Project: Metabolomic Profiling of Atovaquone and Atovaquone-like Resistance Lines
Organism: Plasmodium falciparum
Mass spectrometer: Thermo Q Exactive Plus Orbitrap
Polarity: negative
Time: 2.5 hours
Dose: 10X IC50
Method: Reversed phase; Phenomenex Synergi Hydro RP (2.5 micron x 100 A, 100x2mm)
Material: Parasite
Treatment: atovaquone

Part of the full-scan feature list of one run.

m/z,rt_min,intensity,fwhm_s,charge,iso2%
87.045,0.38,6.0e6,8,-,-
116.928,0.71,1.3e6,22,-,-
201.025,0.76,1.3e7,4,1,14
236.992,0.76,7.4e5,4,1,16
343.037,0.77,3.9e6,3,1,30
283.028,0.79,4.6e6,5,1,15
365.032,0.80,2.4e6,6,1,14
447.035,0.81,2.2e6,6,1,11
145.098,1.07,1.2e6,22,1,-
141.017,1.10,1.7e8,12,1,1
305.023,1.10,3.2e7,10,1,1
223.020,1.10,3.2e7,11,1,1
387.026,1.10,2.0e7,10,1,2
320.997,1.10,1.4e7,9,1,7
156.991,1.10,1.4e7,10,1,8
403.000,1.10,1.3e7,9,1,7
485.003,1.10,9.6e6,8,1,5
469.029,1.10,9.4e6,10,1,3
567.006,1.10,7.3e6,9,1,5
551.032,1.10,5.6e6,10,1,3
238.994,1.10,5.1e6,10,1,8
649.009,1.10,5.0e6,7,1,5
582.980,1.10,3.9e6,8,1,12
418.974,1.10,3.6e6,7,1,12
500.977,1.10,3.6e6,8,1,12
664.983,1.10,2.8e6,8,1,12
731.013,1.10,2.7e6,9,1,-
633.036,1.10,2.6e6,10,1,4
336.971,1.10,2.5e6,8,1,13
746.987,1.10,1.9e6,9,1,16
715.039,1.10,1.5e6,10,1,6
227.101,1.10,1.4e6,10,1,-
598.954,1.10,9.5e5,7,1,18
680.957,1.10,9.2e5,8,1,21
127.001,1.10,8.7e5,8,-,-
762.961,1.10,7.6e5,9,1,21
169.048,1.11,1.6e6,12,1,-
154.062,1.12,1.4e6,5,1,-
263.097,1.13,2.0e6,5,1,5
184.059,1.13,1.7e6,5,1,-
102.056,1.13,1.1e6,5,1,-
173.104,1.13,1.0e6,5,1,-
236.065,1.13,9.3e5,5,1,-
324.203,1.18,9.3e5,5,1,-
156.028,1.19,8.9e5,3,1,-
227.065,1.20,3.5e6,3,1,-
186.038,1.20,2.6e6,3,1,-
213.049,1.20,2.1e6,3,1,-
309.068,1.20,7.9e5,3,1,-
170.043,1.20,7.3e5,3,-,-
319.094,1.21,8.5e6,3,1,4
239.077,1.21,5.2e6,6,1,2
401.098,1.21,1.2e6,3,1,-
335.068,1.21,1.0e6,3,1,7
200.054,1.21,9.5e5,2,-,-
272.086,1.21,8.4e5,2,-,-
145.062,1.22,2.9e7,6,1,1
131.046,1.22,6.9e6,5,1,1
104.035,1.22,3.4e6,4,1,-
325.125,1.22,2.7e6,2,1,-
405.142,1.22,2.5e6,3,1,4
284.099,1.22,2.2e6,2,1,11
298.114,1.22,1.5e6,3,1,-
113.036,1.22,1.4e6,4,1,-
364.116,1.22,1.4e6,3,1,-
391.127,1.22,1.3e6,3,1,-
327.141,1.22,1.3e6,3,1,-
175.072,1.22,1.1e6,4,1,-
286.114,1.22,1.1e6,2,-,-
311.110,1.22,9.9e5,2,1,-
378.132,1.22,7.6e5,2,-,-
88.040,1.22,7.3e5,6,-,-
497.172,1.23,8.2e6,3,1,7
118.051,1.23,3.2e6,6,-,-
300.130,1.23,1.2e6,2,1,-
185.093,1.23,7.9e5,5,1,-
513.146,1.23,7.8e5,4,1,13
383.161,1.24,1.0e7,6,1,4
369.145,1.24,2.8e6,5,1,5
735.271,1.24,1.1e6,6,1,-
215.104,1.24,9.9e5,7,1,-
238.089,1.26,1.5e6,10,-,-
130.051,1.27,1.6e6,7,1,-
237.091,1.28,3.5e8,9,1,4
475.190,1.28,5.2e7,6,1,8
419.170,1.28,4.4e7,7,1,4
417.155,1.28,2.1e7,8,1,4
181.072,1.28,8.3e6,10,1,1
179.056,1.28,4.0e6,10,1,-
713.289,1.28,3.1e6,5,1,8
616.209,1.33,8.3e5,4,1,5
658.256,1.34,1.9e6,5,1,8
420.158,1.35,8.2e6,6,1,3
378.111,1.35,5.6e6,7,1,4
561.176,1.37,1.2e6,6,1,4
242.079,1.39,3.5e7,10,1,1
114.056,1.39,2.5e6,9,1,-
140.012,1.40,2.4e7,10,1,1
168.043,1.40,9.0e6,10,1,-
323.078,1.40,4.5e6,8,-,-
425.146,1.40,1.7e6,8,-,-
401.160,1.40,8.1e5,7,1,5
281.031,1.43,1.7e6,8,1,2
272.090,1.43,9.4e5,9,1,-
217.119,1.46,1.6e6,6,1,1
222.015,1.49,9.4e5,10,-,-
187.109,1.49,9.3e5,5,1,-
195.087,1.50,5.3e6,5,1,1
163.061,1.52,5.5e6,5,1,1
223.082,1.53,5.6e6,5,1,2
280.140,1.55,5.2e6,4,1,1
252.145,1.55,1.4e6,5,1,-
415.184,1.56,2.5e6,9,1,2
116.072,1.57,2.5e7,6,1,-
299.138,1.57,1.5e6,6,1,-
117.075,1.58,1.4e6,6,1,-
255.133,1.58,1.4e6,5,1,-
198.075,1.60,2.8e6,7,1,1
211.001,1.62,8.2e5,9,-,-
128.072,1.66,1.2e7,6,1,-
210.075,1.67,2.0e6,7,1,1
225.098,1.73,2.7e6,7,1,2
165.077,1.73,2.5e6,6,1,1
223.020,1.76,1.0e6,45,1,-
156.991,1.76,9.8e5,47,1,8
168.066,1.76,7.6e5,12,1,-
173.093,1.77,1.0e6,7,1,1
141.017,1.81,1.4e7,55,1,1
148.044,1.91,5.9e6,6,1,5
230.047,1.92,1.3e6,6,1,4
217.119,2.13,8.8e5,10,1,2
130.087,2.40,4.1e7,7,1,-
212.090,2.40,3.3e6,10,-,-
387.118,2.40,2.6e6,27,1,-
283.164,2.40,2.1e6,5,1,1
283.164,2.58,2.6e6,5,1,-
150.042,2.58,9.1e5,7,1,-
130.087,2.59,5.1e7,8,1,-
226.075,2.59,8.5e5,8,1,4
333.143,2.63,1.2e6,7,1,-
180.067,2.65,2.2e7,8,1,1
383.122,2.65,1.1e6,5,1,2
361.141,2.65,7.9e5,5,1,8
262.069,2.68,1.3e6,9,1,1
201.124,2.72,1.2e6,7,1,-
203.067,2.79,1.3e6,8,1,1
135.031,2.83,9.1e6,8,1,-
217.034,2.84,9.4e5,8,1,-
87.045,2.99,9.9e6,237,1,-
189.052,2.99,7.9e6,8,1,1
116.929,2.99,4.1e6,203,-,-
239.033,2.99,3.5e6,7,1,1
249.978,2.99,1.2e6,61,-,-
158.939,2.99,8.2e5,53,-,-
121.029,3.02,8.1e5,123,-,-
203.067,3.11,1.9e6,9,1,1
219.062,3.17,1.7e6,9,1,2
373.209,3.21,9.6e5,8,1,1
217.003,3.25,3.2e6,46,1,1
155.002,3.25,7.8e5,50,-,-
254.116,3.32,1.1e6,6,1,-
168.028,3.42,8.2e5,4,1,-
228.049,3.43,1.4e6,6,1,2
337.063,3.45,7.0e5,13,1,-
331.046,3.46,7.3e5,16,-,-
315.081,3.49,7.4e6,16,1,2
245.971,3.53,1.2e6,16,1,-
346.010,3.54,7.3e5,18,-,-
146.046,3.55,4.7e8,12,1,1
128.035,3.55,1.3e7,12,1,1
147.043,3.55,8.7e5,14,-,-
102.056,3.56,4.6e6,11,1,-
293.099,3.58,8.1e6,12,1,1
243.098,3.59,5.6e6,10,1,1
146.063,3.59,1.5e6,7,-,-
146.029,3.64,1.1e6,4,-,-
244.022,3.64,7.3e5,20,-,-
146.028,3.66,9.1e5,6,-,-
398.118,3.71,1.9e6,11,1,2
229.083,3.73,6.0e7,10,1,1
187.109,3.78,1.0e6,7,1,-
382.173,3.79,4.9e6,8,1,1
228.049,3.85,1.0e6,23,1,-
217.003,4.14,3.0e6,30,-,-
141.017,4.18,9.2e6,32,-,-
214.033,4.30,1.3e6,23,1,-
137.040,4.39,9.5e6,11,1,-
287.050,4.39,4.5e6,12,1,-
292.060,4.39,1.2e6,11,1,2
132.030,4.41,6.9e7,12,1,1
115.004,4.41,1.9e6,13,-,-
88.040,4.41,1.9e6,12,-,-
114.020,4.41,7.6e5,13,1,-
171.041,4.62,5.2e6,11,1,-
189.052,4.62,3.5e6,11,1,1
211.034,4.62,9.9e5,11,1,-
246.073,4.80,1.6e6,13,1,1
203.067,5.15,1.2e6,14,1,2
233.078,5.29,3.3e6,11,1,1
290.099,5.62,1.0e6,14,1,1
